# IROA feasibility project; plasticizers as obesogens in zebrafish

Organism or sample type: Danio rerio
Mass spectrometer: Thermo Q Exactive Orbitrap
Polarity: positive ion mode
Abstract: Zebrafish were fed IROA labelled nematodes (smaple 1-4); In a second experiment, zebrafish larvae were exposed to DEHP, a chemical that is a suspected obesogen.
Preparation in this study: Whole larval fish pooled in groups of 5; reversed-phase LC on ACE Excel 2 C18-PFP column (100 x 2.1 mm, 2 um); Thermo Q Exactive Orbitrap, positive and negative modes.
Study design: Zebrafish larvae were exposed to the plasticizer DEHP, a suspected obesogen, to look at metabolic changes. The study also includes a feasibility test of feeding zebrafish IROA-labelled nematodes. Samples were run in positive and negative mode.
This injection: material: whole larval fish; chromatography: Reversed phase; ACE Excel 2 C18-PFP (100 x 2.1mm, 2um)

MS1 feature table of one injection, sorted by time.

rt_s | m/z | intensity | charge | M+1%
41 | 234.939 | 6.5e4 | - | -
41 | 323.074 | 6.3e4 | - | -
41 | 81.044 | 5.9e4 | - | -
41 | 180.029 | 5.9e4 | - | -
41 | 150.536 | 4.9e4 | - | -
41 | 151.052 | 4.6e4 | - | -
41 | 95.060 | 4.6e4 | - | -
41 | 170.509 | 4.5e4 | - | -
41 | 120.009 | 4.4e4 | - | -
41 | 132.071 | 3.6e5 | - | -
41 | 169.097 | 2.3e5 | - | -
41 | 171.025 | 2.3e5 | - | -
41 | 197.988 | 1.7e5 | - | -
41 | 86.065 | 1.5e5 | - | -
41 | 172.952 | 1.4e5 | - | -
41 | 70.065 | 1.4e5 | - | -
41 | 182.533 | 1.2e5 | - | -
41 | 151.087 | 9.5e4 | - | -
41 | 372.883 | 9.1e4 | - | -
41 | 323.031 | 8.1e4 | - | -
41 | 257.124 | 7.2e4 | - | -
41 | 334.897 | 7.1e4 | - | -
41 | 136.940 | 7.1e4 | - | -
41 | 283.044 | 6.7e4 | - | -
41 | 412.874 | 6.3e4 | - | -
41 | 145.098 | 6.1e4 | - | -
41 | 186.102 | 5.9e4 | - | -
41 | 407.918 | 5.9e4 | - | -
41 | 181.070 | 5.6e4 | - | -
41 | 104.075 | 4.7e4 | - | -
41 | 275.933 | 2.4e5 | - | -
41 | 236.927 | 2.4e5 | - | -
41 | 223.963 | 1.3e5 | - | -
41 | 218.983 | 1.3e5 | - | -
41 | 269.976 | 1.3e5 | - | -
41 | 262.139 | 1.2e5 | - | -
41 | 314.904 | 1.1e5 | 1 | 12
41 | 113.107 | 1.0e5 | - | -
41 | 284.078 | 1.0e5 | - | -
41 | 187.118 | 9.8e4 | - | -
41 | 234.956 | 9.1e4 | - | -
41 | 130.098 | 8.8e4 | - | -
41 | 279.047 | 8.1e4 | - | -
41 | 131.064 | 7.4e4 | - | -
41 | 147.476 | 7.3e4 | - | -
41 | 112.087 | 7.3e4 | - | -
41 | 239.935 | 7.3e4 | - | -
41 | 158.092 | 6.9e4 | - | -
41 | 136.482 | 6.8e4 | - | -
41 | 421.008 | 6.5e4 | - | -
41 | 213.978 | 6.2e4 | - | -
41 | 107.047 | 5.8e4 | - | -
41 | 271.103 | 5.7e4 | - | -
41 | 85.059 | 5.6e4 | - | -
41 | 174.016 | 5.6e4 | - | -
41 | 270.928 | 5.4e4 | - | -
41 | 111.012 | 5.3e4 | - | -
41 | 185.960 | 4.3e4 | - | -
41 | 347.953 | 4.2e4 | - | -
41 | 154.941 | 3.5e5 | - | -
41 | 121.012 | 3.2e5 | - | -
41 | 136.931 | 3.1e5 | - | -
41 | 163.977 | 2.9e5 | - | -
41 | 87.055 | 2.5e5 | - | -
41 | 252.917 | 2.4e5 | - | -
41 | 193.929 | 2.0e5 | - | -
41 | 128.006 | 1.5e5 | - | -
41 | 332.884 | 1.2e5 | - | -
41 | 112.006 | 1.2e5 | - | -
41 | 291.907 | 1.0e5 | - | -
41 | 200.947 | 9.8e4 | - | -
41 | 430.860 | 8.2e4 | - | -
41 | 113.053 | 8.0e4 | - | -
41 | 210.932 | 7.3e4 | - | -
41 | 211.940 | 6.8e4 | - | -
41 | 149.999 | 5.9e4 | - | -
41 | 339.950 | 4.8e4 | - | -
41 | 219.005 | 4.6e4 | - | -
41 | 130.509 | 4.5e4 | - | -
41 | 348.856 | 4.5e4 | - | -
41 | 219.948 | 4.3e4 | - | -
41 | 402.055 | 4.3e4 | - | -
42 | 294.905 | 3.1e5 | - | -
42 | 231.064 | 2.9e5 | - | -
42 | 155.043 | 2.8e5 | - | -
42 | 216.062 | 2.7e5 | - | -
42 | 243.025 | 2.5e5 | - | -
42 | 201.054 | 2.4e5 | - | -
42 | 120.076 | 1.8e5 | - | -
42 | 329.943 | 1.4e5 | 1 | 11
42 | 366.079 | 1.2e5 | - | -
42 | 149.487 | 1.2e5 | - | -
42 | 176.962 | 1.1e5 | - | -
42 | 234.906 | 9.8e4 | - | -
42 | 336.069 | 9.0e4 | - | -
42 | 132.520 | 8.7e4 | - | -
42 | 273.048 | 8.2e4 | - | -
42 | 392.882 | 7.6e4 | - | -
42 | 267.040 | 7.3e4 | - | -
42 | 295.904 | 6.8e4 | - | -
42 | 394.074 | 6.7e4 | - | -
42 | 224.113 | 6.4e4 | - | -
42 | 140.482 | 6.0e4 | - | -
42 | 316.893 | 5.1e4 | - | -
42 | 258.074 | 4.9e4 | - | -
42 | 205.454 | 4.6e4 | - | -
42 | 116.498 | 4.5e4 | - | -
42 | 128.998 | 4.5e4 | - | -
42 | 350.894 | 4.4e4 | - | -
42 | 457.899 | 4.3e4 | - | -
42 | 374.873 | 4.2e4 | - | -
42 | 116.011 | 3.0e5 | - | -
42 | 74.023 | 2.3e5 | - | -
42 | 109.029 | 2.3e5 | 1 | 6
42 | 251.035 | 2.2e5 | - | -
42 | 140.011 | 1.9e5 | - | -
42 | 170.011 | 1.9e5 | - | -
42 | 223.998 | 1.8e5 | - | -
42 | 207.004 | 1.8e5 | - | -
42 | 145.061 | 1.5e5 | - | -
42 | 225.015 | 1.1e5 | - | -
42 | 278.063 | 1.1e5 | - | -
42 | 108.011 | 8.5e4 | - | -
42 | 203.129 | 8.2e4 | - | -
42 | 107.493 | 7.8e4 | - | -
42 | 116.995 | 7.2e4 | - | -
42 | 359.920 | 6.8e4 | - | -
42 | 127.021 | 6.4e4 | - | -
42 | 241.974 | 6.4e4 | - | -
42 | 182.936 | 5.9e4 | - | -
42 | 158.021 | 5.4e4 | - | -
42 | 237.016 | 5.0e4 | - | -
42 | 393.089 | 4.9e4 | - | -
42 | 295.078 | 4.8e4 | - | -
42 | 259.059 | 2.0e5 | - | -
42 | 119.081 | 1.5e5 | - | -
42 | 195.003 | 1.3e5 | - | -
42 | 229.906 | 7.2e4 | - | -
42 | 279.956 | 4.8e4 | - | -
42 | 143.049 | 4.7e4 | - | -
42 | 336.139 | 4.6e4 | - | -
42 | 306.058 | 4.3e4 | - | -
42 | 298.035 | 4.3e4 | - | -
42 | 171.005 | 2.2e5 | - | -
42 | 185.053 | 5.3e4 | - | -
42 | 131.501 | 4.2e4 | - | -
42 | 215.069 | 1.6e5 | - | -
42 | 283.000 | 1.1e5 | - | -
42 | 380.976 | 6.2e4 | - | -
42 | 350.084 | 5.0e4 | - | -
42 | 296.903 | 4.5e4 | - | -
42 | 135.042 | 4.5e4 | - | -
43 | 245.079 | 6.8e4 | - | -
43 | 149.940 | 5.4e4 | - | -
43 | 106.086 | 2.9e5 | - | -
43 | 185.032 | 1.9e5 | - | -
43 | 172.957 | 1.7e5 | - | -
43 | 233.026 | 7.6e4 | - | -
43 | 151.047 | 7.3e4 | - | -
43 | 154.016 | 4.3e4 | - | -
43 | 91.058 | 3.6e5 | 1 | 14
43 | 175.143 | 2.8e5 | - | -
43 | 142.048 | 1.7e5 | - | -
43 | 231.028 | 1.6e5 | - | -
43 | 293.145 | 7.1e4 | - | -
43 | 208.982 | 6.8e4 | - | -
43 | 174.953 | 6.8e4 | - | -
43 | 175.024 | 5.0e4 | - | -
43 | 174.007 | 4.4e4 | - | -
43 | 240.019 | 4.3e4 | - | -
43 | 131.047 | 8.6e4 | - | -
43 | 316.994 | 8.0e4 | - | -
43 | 129.066 | 7.1e4 | - | -
43 | 228.071 | 6.8e4 | - | -
43 | 187.126 | 6.8e4 | - | -
43 | 121.062 | 5.1e4 | - | -
43 | 276.155 | 4.7e4 | - | -
43 | 265.022 | 2.3e5 | - | -
43 | 269.017 | 1.9e5 | - | -
43 | 190.082 | 1.1e5 | - | -
43 | 220.092 | 1.0e5 | - | -
43 | 206.055 | 9.8e4 | - | -
43 | 159.001 | 7.5e4 | - | -
43 | 270.118 | 6.4e4 | - | -
43 | 129.055 | 5.5e4 | - | -
43 | 76.076 | 5.5e4 | - | -
43 | 191.040 | 5.3e4 | - | -
43 | 135.506 | 4.3e4 | - | -
44 | 145.050 | 3.1e5 | 1 | 4
44 | 152.037 | 1.4e5 | - | -
44 | 163.060 | 1.3e5 | - | -
44 | 179.514 | 7.5e4 | - | -
44 | 113.023 | 4.6e4 | - | -
44 | 202.082 | 4.4e4 | - | -
44 | 70.012 | 3.6e5 | - | -
44 | 180.086 | 3.4e5 | 1 | 7
44 | 130.526 | 3.2e5 | - | -
44 | 285.118 | 1.7e5 | - | -
44 | 168.006 | 1.6e5 | - | -
44 | 141.032 | 1.0e5 | - | -
44 | 140.995 | 9.1e4 | - | -
44 | 280.995 | 7.0e4 | - | -
44 | 219.027 | 6.9e4 | - | -
44 | 142.496 | 5.7e4 | - | -
44 | 247.057 | 4.2e4 | - | -
44 | 85.028 | 2.7e5 | - | -
44 | 151.039 | 2.1e5 | - | -
44 | 148.536 | 1.8e5 | - | -
44 | 140.033 | 1.3e5 | - | -
44 | 128.023 | 8.7e4 | - | -
44 | 119.018 | 6.7e4 | - | -
44 | 150.038 | 6.3e4 | - | -
44 | 167.092 | 5.4e4 | - | -
44 | 121.520 | 5.4e4 | - | -
44 | 128.070 | 4.9e4 | - | -
44 | 160.044 | 4.5e4 | - | -
44 | 142.962 | 4.4e4 | - | -
44 | 134.081 | 9.1e4 | - | -
44 | 152.520 | 6.9e4 | - | -
45 | 149.057 | 2.6e5 | - | -
45 | 98.512 | 1.9e5 | - | -
45 | 131.034 | 1.4e5 | - | -
45 | 204.017 | 9.9e4 | - | -
45 | 138.581 | 9.8e4 | - | -
45 | 79.520 | 9.1e4 | - | -
45 | 224.076 | 8.8e4 | - | -
45 | 152.031 | 8.5e4 | - | -
45 | 333.059 | 7.6e4 | - | -
45 | 88.521 | 7.4e4 | - | -
45 | 186.007 | 5.8e4 | - | -
45 | 169.045 | 5.7e4 | - | -
45 | 117.029 | 5.1e4 | - | -
45 | 366.070 | 4.9e4 | - | -
45 | 119.045 | 4.4e4 | - | -
45 | 123.026 | 4.4e4 | - | -
45 | 83.022 | 1.3e5 | - | -
45 | 142.976 | 9.2e4 | - | -
45 | 284.105 | 8.4e4 | - | -
45 | 229.031 | 8.0e4 | - | -
45 | 173.034 | 7.9e4 | - | -
45 | 130.086 | 6.1e4 | - | -
45 | 227.034 | 5.7e4 | - | -
45 | 157.537 | 4.9e4 | - | -
45 | 166.543 | 4.8e4 | - | -
45 | 75.031 | 4.8e4 | - | -
45 | 142.050 | 4.7e4 | - | -
45 | 155.010 | 4.3e4 | - | -
45 | 189.039 | 1.1e5 | - | -
45 | 221.076 | 1.1e5 | - | -
45 | 234.108 | 9.6e4 | - | -
45 | 122.027 | 7.9e4 | - | -
45 | 161.526 | 6.9e4 | - | -
45 | 184.003 | 4.8e4 | - | -
45 | 121.072 | 1.6e5 | - | -
45 | 204.097 | 1.5e5 | - | -
45 | 199.044 | 1.4e5 | - | -
45 | 326.107 | 1.3e5 | - | -
45 | 134.056 | 1.2e5 | - | -
45 | 160.987 | 6.7e4 | - | -
45 | 164.109 | 5.8e4 | - | -
45 | 164.028 | 5.3e4 | - | -
45 | 241.129 | 4.9e4 | - | -
45 | 232.012 | 4.8e4 | - | -
45 | 216.072 | 4.5e4 | - | -
45 | 168.086 | 4.3e4 | - | -
45 | 307.124 | 4.2e4 | - | -
46 | 132.022 | 5.8e4 | - | -
46 | 194.119 | 4.6e4 | - | -
46 | 189.134 | 3.7e5 | 1 | 8
46 | 150.112 | 3.5e5 | 1 | 7
46 | 198.084 | 2.9e5 | 1 | 6
46 | 191.066 | 1.8e5 | - | -
46 | 204.009 | 1.6e5 | - | -
46 | 75.026 | 8.8e4 | - | -
46 | 490.177 | 7.7e4 | - | -
46 | 280.092 | 7.5e4 | - | -
46 | 261.119 | 7.3e4 | - | -
46 | 120.514 | 7.0e4 | - | -
46 | 353.080 | 6.6e4 | - | -
46 | 142.962 | 6.6e4 | - | -
46 | 331.098 | 5.1e4 | - | -
46 | 133.531 | 5.1e4 | - | -
46 | 124.526 | 5.0e4 | - | -
46 | 161.092 | 4.9e4 | - | -
46 | 136.097 | 2.3e5 | - | -
46 | 248.087 | 1.6e5 | - | -
46 | 199.987 | 7.8e4 | - | -
46 | 173.042 | 5.9e4 | - | -
46 | 214.058 | 4.8e4 | - | -
46 | 190.030 | 4.4e4 | - | -
46 | 146.081 | 1.0e5 | - | -
46 | 76.076 | 6.5e4 | - | -
46 | 530.151 | 5.7e4 | - | -
46 | 191.971 | 5.3e4 | - | -
46 | 113.071 | 4.6e4 | - | -
46 | 103.509 | 4.4e4 | - | -
46 | 177.007 | 3.5e5 | - | -
46 | 86.060 | 3.0e5 | - | -
46 | 112.028 | 2.5e5 | - | -
46 | 93.055 | 2.5e5 | - | -
46 | 207.097 | 2.1e5 | - | -
46 | 237.062 | 1.8e5 | 2 | 23
46 | 192.979 | 1.5e5 | - | -
46 | 164.128 | 1.4e5 | - | -
46 | 75.044 | 1.0e5 | - | -
46 | 107.031 | 1.0e5 | - | -
46 | 123.998 | 5.4e4 | - | -
47 | 200.044 | 2.7e5 | 2 | 18
47 | 143.063 | 1.3e5 | - | -
47 | 220.557 | 1.2e5 | - | -
47 | 177.134 | 1.0e5 | - | -
47 | 175.144 | 9.8e4 | - | -
47 | 191.038 | 6.6e4 | - | -
47 | 306.213 | 6.1e4 | - | -
47 | 93.020 | 5.3e4 | - | -
47 | 427.076 | 5.1e4 | - | -
47 | 168.990 | 1.9e5 | - | -
47 | 195.047 | 1.6e5 | - | -
47 | 237.180 | 1.1e5 | - | -
47 | 113.034 | 7.4e4 | - | -
47 | 150.979 | 5.6e4 | - | -
47 | 206.520 | 4.3e4 | - | -
47 | 356.076 | 1.9e5 | - | -
47 | 332.093 | 8.0e4 | - | -
47 | 274.092 | 7.6e4 | - | -
47 | 281.207 | 5.6e4 | - | -
47 | 134.117 | 4.7e4 | - | -
47 | 84.015 | 4.5e4 | - | -
47 | 273.120 | 1.7e5 | - | -
47 | 291.130 | 1.1e5 | - | -
47 | 292.103 | 9.9e4 | - | -
47 | 145.026 | 8.4e4 | - | -
47 | 126.052 | 5.4e4 | - | -
47 | 154.026 | 5.3e4 | - | -
48 | 143.579 | 1.3e5 | - | -
48 | 79.520 | 8.8e4 | - | -
48 | 136.508 | 6.7e4 | - | -
48 | 183.539 | 6.6e4 | - | -
48 | 81.014 | 6.4e4 | - | -
48 | 126.018 | 6.3e4 | - | -
48 | 270.060 | 4.9e4 | - | -
48 | 83.536 | 4.2e4 | - | -
48 | 181.033 | 2.9e5 | - | -
48 | 114.055 | 2.7e5 | - | -
48 | 205.081 | 1.5e5 | - | -
48 | 143.959 | 9.1e4 | - | -
48 | 119.516 | 9.1e4 | - | -
48 | 243.004 | 6.8e4 | - | -
48 | 152.584 | 5.2e4 | - | -
48 | 202.039 | 6.5e4 | - | -
48 | 102.535 | 4.7e4 | - | -
48 | 117.013 | 4.6e4 | - | -
48 | 149.034 | 6.6e4 | - | -
48 | 223.987 | 5.7e4 | - | -
49 | 92.522 | 1.7e5 | - | -
49 | 148.043 | 1.2e5 | - | -
49 | 198.097 | 9.8e4 | - | -
49 | 169.013 | 4.7e4 | - | -
49 | 222.096 | 4.3e4 | - | -
49 | 187.024 | 1.3e5 | - | -
49 | 198.062 | 1.3e5 | - | -
49 | 91.524 | 7.2e4 | - | -
49 | 115.028 | 4.5e4 | - | -
49 | 73.028 | 4.2e4 | - | -
49 | 105.104 | 2.7e5 | - | -
49 | 163.060 | 2.2e5 | - | -
49 | 139.531 | 1.9e5 | - | -
49 | 117.055 | 1.4e5 | - | -
49 | 240.071 | 8.3e4 | - | -
49 | 126.972 | 4.6e4 | - | -
49 | 245.026 | 4.2e4 | - | -
49 | 150.022 | 1.9e5 | - | -
49 | 203.052 | 1.0e5 | - | -
49 | 207.207 | 9.5e4 | - | -
49 | 160.518 | 7.2e4 | - | -
49 | 130.526 | 6.7e4 | - | -
49 | 333.074 | 5.3e4 | - | -
49 | 292.577 | 5.1e4 | - | -
49 | 124.526 | 4.4e4 | - | -
49 | 70.514 | 4.3e4 | - | -
49 | 115.087 | 1.6e5 | - | -
49 | 298.096 | 6.2e4 | - | -
49 | 405.008 | 4.1e4 | - | -
50 | 243.183 | 2.5e5 | 1 | 12
50 | 200.076 | 5.8e4 | - | -
50 | 182.048 | 8.9e4 | - | -
50 | 262.102 | 6.4e4 | - | -
50 | 88.521 | 5.3e4 | - | -
50 | 128.951 | 4.2e4 | - | -
50 | 117.068 | 1.7e5 | - | -
50 | 280.051 | 1.1e5 | - | -
50 | 154.967 | 5.3e4 | - | -
50 | 118.122 | 4.5e4 | - | -
51 | 138.052 | 3.5e5 | 1 | 7
51 | 522.201 | 3.4e5 | 1 | 23
51 | 298.113 | 9.9e4 | - | -
51 | 524.148 | 7.2e4 | 1 | 34
51 | 223.074 | 6.4e4 | - | -
51 | 487.164 | 5.8e4 | 1 | 14
51 | 177.039 | 9.3e4 | 2 | 14
